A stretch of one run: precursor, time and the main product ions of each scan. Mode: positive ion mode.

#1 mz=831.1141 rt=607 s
mz: [115.0707,117.0871,175.1291,233.1711,349.2568,407.2920,465.3436,537.2679,538.2784,611.3453,639.3381,640.3414,713.4070,739.4115,815.4829,827.5479,827.6090,828.5953]
RelativeIntensity: [822,1294,2059,1697,947,719,765,3593,965,2406,9999,1963,1669,790,850,793,1063,759]

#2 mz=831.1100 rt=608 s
mz: [117.0890,173.1167,175.1317,176.1318,186.1210,233.1732,291.2174,349.2591,441.1016,537.2665,538.2794,583.2606,611.3369,639.3390,640.3456,714.4137,827.6124,829.5540]
RelativeIntensity: [1599,1003,3349,1164,1169,2876,2402,1421,1008,2054,1116,929,1811,9999,2489,973,1147,964]

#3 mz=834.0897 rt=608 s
mz: [99.0760,117.0856,157.1184,159.1373,175.1287,233.1723,291.2191,349.2543,407.3035,537.2653,583.2692,611.3426,639.3364,640.3387,641.3392,713.4236,732.5499,737.5015]
RelativeIntensity: [2435,2514,2678,2302,4494,5043,1841,1738,2859,5248,1589,3579,9999,2842,2192,2678,1692,1566]

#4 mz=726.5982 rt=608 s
mz: [133.0818,181.0809,219.1318,260.1233,279.2637,319.2217,328.1667,337.1000,337.2727,339.2910,381.2521,397.3770,397.4427,561.5196,693.5055,723.5016,724.4738,726.5957]
RelativeIntensity: [837,934,907,855,1195,837,837,1562,2007,3290,881,934,837,986,1004,1344,1012,9999]

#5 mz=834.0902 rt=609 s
mz: [117.0887,137.1040,159.1371,175.1308,233.1737,291.2134,309.2765,337.0951,367.2643,407.3008,447.2922,505.3188,537.2709,639.3365,640.3408,679.4654,830.6461,831.5921]
RelativeIntensity: [4631,2199,2522,7255,9999,3916,2331,2180,2190,2462,2583,2199,3310,6772,2311,3217,3008,2744]

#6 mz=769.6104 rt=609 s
mz: [111.1116,151.0662,184.0713,185.0751,195.0029,260.2394,278.2502,283.2622,284.2656,337.1105,401.1909,469.3058,765.5135,766.5721,766.6554,767.4416,767.5661,769.6137]
RelativeIntensity: [509,440,9999,1306,483,961,853,2207,1655,526,448,552,465,655,509,470,1064,6318]

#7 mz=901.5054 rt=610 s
mz: [175.1254,186.1200,283.2628,323.2572,326.2390,452.0711,465.3647,482.3525,828.4421,897.6430,897.7024,897.7485,898.6006,898.6884,899.5579,899.5976,899.6500,901.5007]
RelativeIntensity: [346,421,375,479,369,476,379,492,379,375,456,349,524,537,489,721,679,9999]

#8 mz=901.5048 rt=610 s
mz: [141.1669,173.1165,239.1415,284.2682,326.2740,337.1016,337.2454,564.1949,587.5392,620.2526,766.5607,845.4293,897.6091,898.6783,898.7274,899.6567,899.7433,901.5047]
RelativeIntensity: [296,341,281,450,275,320,296,365,291,341,296,312,360,715,336,710,392,9999]

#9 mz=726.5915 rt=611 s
mz: [83.0637,90.0588,125.0923,147.1132,177.1185,189.1200,199.1733,203.1436,233.1791,313.1938,337.2653,395.3481,412.3683,451.2756,679.4716,723.5639,724.5216,726.6021]
RelativeIntensity: [748,754,727,754,741,741,720,795,1046,754,1855,700,870,931,808,788,727,9999]

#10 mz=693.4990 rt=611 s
mz: [133.0845,163.1116,181.1211,184.0715,198.0542,207.1427,209.1084,230.1084,239.1402,269.0929,325.2715,337.0954,413.2931,560.3682,689.4889,690.5276,691.4590,691.5043]
RelativeIntensity: [1678,1960,1630,2148,1458,1583,1991,1552,1678,1772,1960,1834,1583,1473,2352,1693,4435,9999]

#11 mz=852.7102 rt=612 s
mz: [109.0932,115.0712,133.0786,149.1310,162.9413,175.1364,227.2440,283.2613,283.3220,284.2638,333.2069,523.3924,627.4751,723.4850,782.5810,849.4468,850.4963,852.7098]
RelativeIntensity: [760,1056,980,748,684,655,1218,9999,661,2447,615,615,702,638,795,597,1467,3591]

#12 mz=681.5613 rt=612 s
mz: [113.0573,155.1018,207.0943,217.0734,231.1317,275.1504,337.1039,338.1040,365.1298,365.1848,366.1368,367.1408,454.3257,679.4250,679.5004,681.5606]
RelativeIntensity: [423,476,509,624,513,427,4397,1047,9999,529,2668,813,472,994,1026,6918]

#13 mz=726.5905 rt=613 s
mz: [117.0843,155.0108,183.0981,253.1438,283.2627,337.2701,339.2820,369.3282,392.2850,397.3747,438.2910,467.3043,595.3940,640.4180,659.4912,682.4824,724.5308,726.5902]
RelativeIntensity: [672,798,784,751,924,964,1203,798,784,665,718,718,798,771,871,685,1243,9999]

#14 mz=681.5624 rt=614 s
mz: [233.0338,283.2622,284.2718,311.1902,314.2574,337.1012,338.1048,365.1345,366.1368,465.3950,679.4429,679.5159,681.5652]
RelativeIntensity: [417,450,833,433,454,5024,1957,9999,2276,408,1221,1418,9423]

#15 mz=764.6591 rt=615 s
mz: [146.9802,184.0707,283.2616,284.2674,285.2671,337.0985,764.6632]
RelativeIntensity: [653,3352,9999,2035,503,426,987]

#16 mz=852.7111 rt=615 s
mz: [105.0660,113.1258,133.0863,143.1038,175.1260,183.2080,233.1734,257.1455,283.2605,284.2650,327.2911,397.2440,447.2997,483.3565,509.4341,577.3477,849.6758,852.7138]
RelativeIntensity: [920,623,1658,684,714,1022,690,677,9999,2014,950,593,744,587,648,611,635,4270]

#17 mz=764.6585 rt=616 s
mz: [184.0703,283.2606,284.2660,761.5749,764.6581]
RelativeIntensity: [1867,9999,1603,402,555]

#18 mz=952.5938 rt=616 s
mz: [283.2601,849.4683,884.6019,885.6085,886.6112,887.6103,906.5962,907.6157,908.6072,949.6569,952.5828]
RelativeIntensity: [438,1100,9999,5014,1983,784,1142,475,426,600,765]

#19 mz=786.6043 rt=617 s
mz: [119.0832,184.0706,185.0829,186.0804,231.2043,278.2495,291.1851,309.2777,328.3159,404.3503,588.5354,589.4980,600.4904,766.5858,782.6048,783.5920,784.5858,786.6058]
RelativeIntensity: [560,9999,808,577,958,680,620,1500,808,735,671,577,590,539,889,1756,1714,3278]

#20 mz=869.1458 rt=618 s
mz: [115.0714,117.0874,133.0835,157.1193,159.1369,175.1294,233.1745,264.2700,291.2133,349.2549,389.2604,521.5073,522.5149,523.5229,553.4294,558.4161,847.6369,869.1447]
RelativeIntensity: [3217,4707,2802,4018,2820,5131,9999,2414,6508,2783,4008,4265,6576,2406,3037,2859,3000,4868]

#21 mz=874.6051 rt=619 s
mz: [117.0843,157.1163,159.1353,175.1285,186.1195,244.1605,302.2050,389.2508,505.3323,563.3766,621.4182,679.4589,737.5020,871.1190,871.6320,872.1223,872.6141,874.6078]
RelativeIntensity: [7450,4553,4633,6600,4864,6988,6300,6036,5402,6080,5047,7494,5838,9252,7413,9999,7080,8417]

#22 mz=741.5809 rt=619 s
mz: [81.0650,117.0898,175.1255,184.0430,184.0698,185.0923,189.1263,203.1417,293.2110,337.1140,401.2408,421.1805,493.4124,603.7919,671.5161,701.4459,739.5668,741.5803]
RelativeIntensity: [962,1155,908,824,8954,808,885,808,931,1016,762,816,824,770,1055,754,2624,9999]

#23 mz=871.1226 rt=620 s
mz: [117.0865,157.1180,159.1351,175.1296,186.1210,215.1439,233.1730,244.1629,273.1846,291.2159,389.2542,447.2955,505.3310,563.3737,621.4183,868.6431,869.1523,871.1238]
RelativeIntensity: [7592,5707,4187,8866,5092,6777,9999,5771,5517,4758,3357,3986,3142,3706,4687,4299,4138,8110]

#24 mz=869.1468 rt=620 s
mz: [115.0695,117.0863,157.1185,175.1289,186.1219,233.1725,244.1620,262.1918,273.1853,291.2147,331.2194,349.2550,389.2509,407.2975,505.3335,563.3723,679.4555,869.1448]
RelativeIntensity: [2668,4826,5004,9999,3156,8461,5698,2549,2683,4194,2693,3281,2536,2507,3838,2398,2519,4565]

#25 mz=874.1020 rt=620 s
mz: [117.0877,157.1152,175.1308,186.1210,215.1427,233.1763,244.1635,273.1838,389.2514,447.2906,505.3356,563.3743,621.4220,737.5070,871.1245,871.6245,872.1303,874.0996]
RelativeIntensity: [2127,2163,2475,1784,1975,1579,1889,1940,2065,1583,1651,1576,1589,1369,4047,5810,2671,9999]

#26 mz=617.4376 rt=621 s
mz: [119.0790,148.1196,177.1580,195.0903,196.1146,269.2480,277.2157,283.2536,331.1543,333.1631,334.1632,337.1713,361.2241,409.3376,473.4160,479.3607,615.4409,617.4415]
RelativeIntensity: [652,666,659,864,659,693,741,734,666,850,754,713,680,652,680,782,1135,9999]

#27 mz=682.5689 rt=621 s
mz: [109.0942,131.0850,283.2614,284.2671,285.2195,337.1044,338.1033,359.2717,365.1330,366.1407,367.1256,368.1500,376.1982,393.2202,679.4858,679.5569,680.5430,682.5682]
RelativeIntensity: [483,504,750,467,530,4746,1536,719,7419,2391,456,855,519,530,635,802,1096,9999]

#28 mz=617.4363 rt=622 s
mz: [97.0619,133.0376,177.1628,181.1528,183.1384,189.0038,195.0956,249.1390,277.0988,283.2569,301.1902,331.1538,333.1662,502.3254,614.4009,614.4446,615.4215,617.4394]
RelativeIntensity: [682,588,547,517,541,541,782,694,570,1540,605,1693,2922,893,582,1070,3034,9999]

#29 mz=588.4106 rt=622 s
mz: [157.1193,163.0739,233.1716,313.1954,329.1957,331.2049,337.0967,389.2493,398.7674,429.2744,447.2863,447.3158,505.3319,525.8525,564.3721,585.4482,586.4059,586.4689]
RelativeIntensity: [3808,2539,3941,4946,2939,5391,2672,7975,2695,2584,4454,3697,9999,3029,3718,3429,4788,3408]

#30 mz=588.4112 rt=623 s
mz: [99.0759,115.0675,117.0844,157.1114,166.1262,175.1293,186.1147,193.1500,233.1721,273.2477,331.2105,387.2347,389.2693,447.2892,505.3287,506.3405,563.3653,585.4901]
RelativeIntensity: [3299,4500,3658,3658,4423,7469,3299,3376,9717,3939,5906,4551,3991,9999,6239,3734,4551,4423]

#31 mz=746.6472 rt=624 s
mz: [97.0998,163.1091,184.0717,217.1469,265.2438,283.2572,309.2766,310.2777,337.1033,337.2148,445.2360,605.5564,606.5602,742.5912,743.5147,743.5840,744.5850,744.8277]
RelativeIntensity: [757,638,9999,579,590,671,8490,1872,980,676,709,3171,1114,622,806,704,855,595]

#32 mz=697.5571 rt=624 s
mz: [139.1061,173.1301,205.1240,219.0488,227.1988,277.1801,320.1366,339.2829,379.3917,423.3570,463.3639,571.4573,629.4557,630.5411,681.5403,695.4864,695.5405,697.5609]
RelativeIntensity: [886,906,954,886,1100,944,1158,1256,944,906,1032,906,1412,1012,886,1188,6454,9999]

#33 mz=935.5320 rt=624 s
mz: [175.1307,177.1083,186.1197,226.9412,261.7076,271.2686,309.2854,386.8601,395.3639,485.3283,523.1540,704.5276,765.5433,931.7183,932.6165,933.6169,933.6859,935.5350]
RelativeIntensity: [771,687,810,940,720,674,771,642,778,694,895,662,726,694,668,856,674,9999]

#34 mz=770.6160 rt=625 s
mz: [86.0945,105.0681,120.9688,133.0793,159.0972,161.1254,184.0712,199.1649,308.2875,337.1019,338.2669,355.1791,411.3684,625.5466,766.9750,768.5420,768.6018,770.6168]
RelativeIntensity: [548,558,635,602,613,580,9999,2415,597,838,536,624,997,553,602,931,1489,8090]

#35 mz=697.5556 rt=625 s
mz: [151.0909,168.0940,178.0890,230.0815,261.1607,285.1323,290.1520,357.2137,378.3482,417.2214,465.3553,499.3738,630.5352,679.5986,694.5052,695.4601,695.5448,697.5560]
RelativeIntensity: [525,519,612,503,682,801,514,493,557,876,547,627,536,519,547,595,3117,9999]

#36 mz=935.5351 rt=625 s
mz: [99.0780,133.0835,187.1548,207.1014,209.1512,223.1684,285.2056,321.1187,394.0099,518.2742,563.2035,595.3483,747.5246,931.6800,932.6722,933.5380,933.6218,935.5380]
RelativeIntensity: [728,696,867,835,704,696,728,925,973,704,1006,704,745,704,1456,941,998,9999]

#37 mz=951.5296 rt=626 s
mz: [157.0947,175.1296,217.1026,233.1737,244.1607,325.2709,523.3845,545.4215,547.3806,873.6089,874.0955,884.6074,885.5911,906.6203,949.5082,949.5735,949.6672,951.5319]
RelativeIntensity: [735,1036,707,1756,850,1207,735,629,707,1300,1814,5248,1628,928,707,864,1064,9999]

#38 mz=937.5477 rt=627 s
mz: [133.0977,149.0959,170.1249,174.1469,283.1708,307.2635,396.0219,413.0345,419.2418,469.0957,470.0945,525.1532,545.3713,737.5074,768.4229,881.4796,935.5262,937.5483]
RelativeIntensity: [161,165,152,150,209,484,272,357,180,214,155,172,157,170,188,166,3015,9999]

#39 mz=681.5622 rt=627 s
mz: [199.1662,227.1280,283.2622,337.0985,338.1089,365.1339,366.1390,679.4758,679.5448,681.5628]
RelativeIntensity: [402,366,855,2744,609,7016,1788,550,335,9999]

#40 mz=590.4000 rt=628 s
mz: [117.0857,175.1301,186.1214,307.1888,380.7398,389.2500,409.2667,409.7699,447.2896,448.2934,496.3361,503.3208,516.2983,563.3693,587.5415,588.4454,588.5477,590.3980]
RelativeIntensity: [2497,1737,1278,3191,1278,2605,2848,1873,7129,1278,2039,1414,1356,3951,4908,1883,4917,9999]

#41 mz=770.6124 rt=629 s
mz: [93.0666,121.0973,159.1107,163.1052,184.0693,185.0747,199.1667,200.1708,261.1876,275.1952,284.2773,293.2195,423.3503,605.4519,606.5469,703.4647,767.5916,768.6006]
RelativeIntensity: [1400,2041,1223,1528,9999,1607,4033,1262,1243,1360,1794,1262,1528,1213,1143,1558,2780,2169]

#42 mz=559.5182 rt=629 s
mz: [123.1106,143.0849,145.0981,147.0394,155.0825,158.9633,163.1485,205.0734,209.1061,255.2326,261.1086,261.1286,301.1799,302.1708,335.2837,348.0565,540.4363,559.5198]
RelativeIntensity: [720,792,695,1180,735,598,598,671,857,1658,614,606,1261,695,590,776,784,9999]

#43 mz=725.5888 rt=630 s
mz: [178.1174,199.1664,205.0933,224.1357,255.1441,283.2594,284.2628,285.1427,285.2675,337.1028,337.2777,397.3807,401.2250,529.3287,681.4781,722.5438,723.4836,725.5890]
RelativeIntensity: [277,1013,252,239,311,912,565,237,267,294,341,230,243,228,249,296,296,9999]

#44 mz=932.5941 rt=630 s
mz: [175.1326,393.0057,395.0215,396.0261,411.0157,413.0358,414.0350,467.0839,469.0981,470.0959,525.1583,526.1627,581.2241,655.2921,656.2989,711.3505,841.4951,842.4902]
RelativeIntensity: [1224,2157,5053,1232,2035,9999,2232,1567,8300,1819,8886,2217,3015,2597,1205,1689,2355,1330]

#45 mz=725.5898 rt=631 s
mz: [95.0831,197.1539,199.1657,239.1490,283.2593,284.2662,307.2987,337.1036,355.2843,434.6610,516.3408,553.4132,562.5270,722.5522,722.6331,723.5339,723.6347,725.5904]
RelativeIntensity: [341,276,907,253,735,986,299,746,279,265,307,301,276,358,296,1124,338,9999]

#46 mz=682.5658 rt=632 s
mz: [199.1631,214.1719,266.2307,291.1586,325.2143,337.1012,337.1706,338.1064,339.1047,365.1346,366.1378,367.1412,397.3036,399.2164,401.2442,679.5431,680.5359,682.5681]
RelativeIntensity: [1901,508,495,491,457,3016,435,853,875,9999,2657,1223,470,750,491,987,452,9069]

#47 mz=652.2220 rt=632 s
mz: [337.1025,338.1071,411.3592]
RelativeIntensity: [9999,1753,545]

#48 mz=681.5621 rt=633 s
mz: [199.1668,283.2623,284.2641,337.1026,338.1057,365.1349,366.1371,367.1421,681.5626]
RelativeIntensity: [1328,407,426,3454,394,7172,1794,420,9999]

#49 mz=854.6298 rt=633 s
mz: [87.0381,115.0714,117.0897,157.0990,157.1217,175.1302,229.1398,233.1707,283.2667,287.1812,302.2005,417.2424,447.2902,533.3307,563.3756,679.4539,852.7019,854.6322]
RelativeIntensity: [933,2120,1537,1758,1819,2154,2074,4450,1208,1107,1289,1510,1228,1456,1322,1194,1416,9999]

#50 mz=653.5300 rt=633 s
mz: [337.1020,338.1049,651.5095,653.5309]
RelativeIntensity: [9999,2793,734,2632]

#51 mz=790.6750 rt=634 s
mz: [124.9938,135.1141,179.0826,184.0707,186.0683,261.1085,263.2370,283.2625,297.1910,309.2760,310.2812,337.1001,350.1667,445.2325,607.5421,787.5363,788.5521,790.6713]
RelativeIntensity: [765,536,458,4489,609,523,441,782,432,9999,2087,1115,458,959,449,976,441,847]

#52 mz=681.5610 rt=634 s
mz: [199.1669,283.2610,284.2636,337.1018,338.1046,365.1341,366.1359,399.2070,679.5002,681.5613]
RelativeIntensity: [1994,566,699,4082,699,8446,1783,365,808,9999]

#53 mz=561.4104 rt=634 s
mz: [113.0511,117.0861,193.1547,200.1354,209.1491,219.1346,227.2012,275.1313,277.1231,278.1414,303.1904,325.2779,326.1957,495.4037,544.4796,559.4013,559.5146,561.4092]
RelativeIntensity: [348,409,396,443,413,370,482,318,297,310,392,547,297,344,301,917,2259,9999]

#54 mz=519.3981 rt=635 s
mz: [149.0979,153.0463,191.1399,217.1162,228.1846,235.1266,236.1323,237.1251,249.1868,255.2274,270.3120,308.0025,329.9745,416.3156,472.2879,517.4443,517.4789,519.4021]
RelativeIntensity: [531,861,660,1150,820,9999,1544,812,724,571,700,523,684,748,563,483,571,4111]

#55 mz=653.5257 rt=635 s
mz: [337.1019,338.1024,339.1079,651.5049,653.5308]
RelativeIntensity: [9999,2165,527,702,2866]

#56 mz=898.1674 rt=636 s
mz: [115.0714,117.0867,157.1208,175.1290,186.1183,215.1599,233.1699,244.1602,291.2146,331.2174,349.2497,407.3013,447.2853,505.3311,621.4211,679.4556,737.5057,898.1654]
RelativeIntensity: [1933,5605,6127,9106,3569,2378,9999,1946,3794,2429,2081,1855,2055,4472,2262,3061,2223,4504]

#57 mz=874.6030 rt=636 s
mz: [117.0838,157.1189,175.1294,186.1192,215.1408,233.1705,273.1823,302.2075,389.2555,447.2910,505.3250,621.4068,679.4637,871.1237,871.6184,872.1234,872.6320,874.6091]
RelativeIntensity: [5611,3723,3417,4254,3364,9240,5542,4241,3137,4107,2978,4533,3031,9999,6182,7925,5133,9493]

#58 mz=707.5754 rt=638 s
mz: [135.1152,141.1208,153.0886,227.1886,265.1462,268.9644,291.2363,309.2751,325.1940,337.1019,365.1355,366.1371,375.2093,421.2597,704.5148,705.4982,705.5876,707.5757]
RelativeIntensity: [676,523,523,578,556,621,523,550,654,649,9999,3820,572,479,578,812,943,9540]

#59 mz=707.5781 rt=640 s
mz: [123.0393,175.0671,223.1275,243.0943,283.2606,365.1345,366.1387,411.3647,571.4032,705.4741,707.5793]
RelativeIntensity: [423,438,526,412,614,9999,1394,732,456,828,3852]

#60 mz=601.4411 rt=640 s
mz: [117.0838,133.0979,187.0982,317.1693,318.1693,319.1834,365.1359,381.3423,384.2837,438.2929,499.3513,505.3323,563.3730,598.4668,599.4227,599.4691,599.7174,601.4407]
RelativeIntensity: [1124,1151,1409,9999,2403,3130,3222,994,1050,1041,994,994,1326,1354,1344,1362,1095,5927]

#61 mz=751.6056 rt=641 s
mz: [95.0832,127.0732,127.1416,134.1091,183.0814,184.0703,189.0183,192.1760,262.2572,309.2756,310.2812,337.1031,347.2611,439.2117,473.3562,749.4469,749.5252,751.6078]
RelativeIntensity: [725,1435,725,1011,695,741,741,748,756,2654,1689,1180,725,779,972,733,795,9999]

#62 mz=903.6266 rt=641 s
mz: [117.0866,157.1180,175.1305,186.1203,215.1410,233.1729,244.1627,273.1856,302.2054,447.2966,505.3350,563.3768,679.4578,900.1461,900.6429,901.1472,901.6412,903.6281]
RelativeIntensity: [2107,1926,2471,4523,2958,1774,3595,2262,3448,2213,1913,2087,2051,7434,8712,7011,3326,9999]

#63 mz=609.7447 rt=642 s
mz: [117.0871,157.1214,186.1201,273.1825,313.1974,371.2349,380.2436,389.2502,438.2826,445.2833,447.2885,448.3017,505.3404,563.3724,564.3755,607.4343,607.4811,609.7437]
RelativeIntensity: [2514,1498,2404,3038,1880,1670,2052,3748,2780,1602,4574,1375,1449,1904,2527,1620,2170,9999]

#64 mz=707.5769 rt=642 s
mz: [97.0979,177.1218,207.1349,261.1060,267.2633,283.2604,310.2821,338.1108,365.1342,365.2684,366.1366,367.1438,397.3782,677.4587,704.4800,705.5175,705.5725,707.5784]
RelativeIntensity: [431,409,476,792,491,666,457,446,9999,428,2187,499,446,406,565,904,525,5414]

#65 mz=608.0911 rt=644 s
mz: [117.0874,175.1291,186.1206,215.1386,215.1609,233.1721,273.1810,313.1957,389.2481,409.2579,438.2816,445.2720,447.2939,448.2962,505.3290,506.3321,563.3698,606.4693]
RelativeIntensity: [4231,9999,2344,2013,1565,4660,2026,2871,5678,2937,2278,2732,7485,3525,6747,1650,4487,2812]

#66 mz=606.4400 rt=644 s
mz: [115.0690,117.0877,157.1155,175.1306,186.1193,233.1744,291.2130,331.2057,371.2406,389.2486,445.2814,447.2913,448.2863,503.3150,505.3295,561.3521,563.3812,604.4575]
RelativeIntensity: [3401,9662,2185,3676,2861,5898,2407,2785,2176,4560,2961,8285,2739,2346,9999,2446,4299,2446]

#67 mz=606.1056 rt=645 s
mz: [115.0719,117.0850,157.1176,175.1291,186.1217,233.1689,291.2131,331.2049,389.2486,445.2751,447.2895,448.2919,467.3102,503.3167,505.3323,506.3296,563.3800,603.4375]
RelativeIntensity: [1880,4760,2080,6616,5659,8505,4030,4309,9999,1848,6933,3803,2983,2527,6132,2138,5878,2021]

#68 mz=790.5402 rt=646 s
mz: [87.0323,177.1146,184.0678,185.0686,309.2762,309.3235,310.2788,331.2125,353.3046,396.3752,722.5476,723.5486,724.5620,787.5707,787.6271,788.4874,788.5916,790.5472]
RelativeIntensity: [595,561,4006,949,5810,546,1872,845,561,747,9999,4941,1863,1520,826,575,934,585]

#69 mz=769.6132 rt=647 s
mz: [99.0757,117.0835,184.0704,226.9435,283.2638,284.2612,285.2664,338.1443,349.2140,631.4440,632.4272,707.4890,722.0439,765.5688,766.5678,766.8706,767.5931,769.6174]
RelativeIntensity: [1014,525,3423,627,3718,1681,550,509,514,545,662,581,611,1950,2986,591,5068,9999]

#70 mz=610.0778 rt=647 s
mz: [157.1190,175.1307,233.1693,291.2109,351.2299,371.2382,389.2478,447.2908,448.2919,496.3249,505.3292,506.3326,563.3782,564.3753,607.4503,607.4915,608.4770,610.0829]
RelativeIntensity: [2288,3336,2425,2804,3459,2266,3955,5749,3177,2149,3963,2185,4887,3088,3147,2199,2230,9999]

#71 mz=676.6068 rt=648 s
mz: [283.2595,284.2650,337.1039,365.1342,366.1360]
RelativeIntensity: [9999,1869,3222,6493,748]

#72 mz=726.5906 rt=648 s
mz: [109.0544,141.1245,163.1110,187.1348,249.0755,262.2495,264.2649,265.2676,284.2717,285.2652,341.2104,398.3528,417.2309,722.5442,723.4471,723.5710,724.5680,726.5952]
RelativeIntensity: [316,354,370,322,351,1064,411,319,405,638,367,325,644,822,347,2575,1310,9999]

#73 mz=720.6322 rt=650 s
mz: [184.0725,283.2601,284.2649,285.2701,307.2589,720.6349]
RelativeIntensity: [702,9999,2368,452,1546,571]

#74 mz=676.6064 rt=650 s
mz: [283.2605,284.2630,285.2651,337.1042,365.1342,366.1430]
RelativeIntensity: [9999,2231,414,3291,6445,762]

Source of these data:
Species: Homo sapiens
Acquired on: maXis
Study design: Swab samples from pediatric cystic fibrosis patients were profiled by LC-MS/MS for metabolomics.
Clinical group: pediatric cystic fibrosis
Method: maXis LC-MS/MS
Project: Pediatric CF samples
Accession: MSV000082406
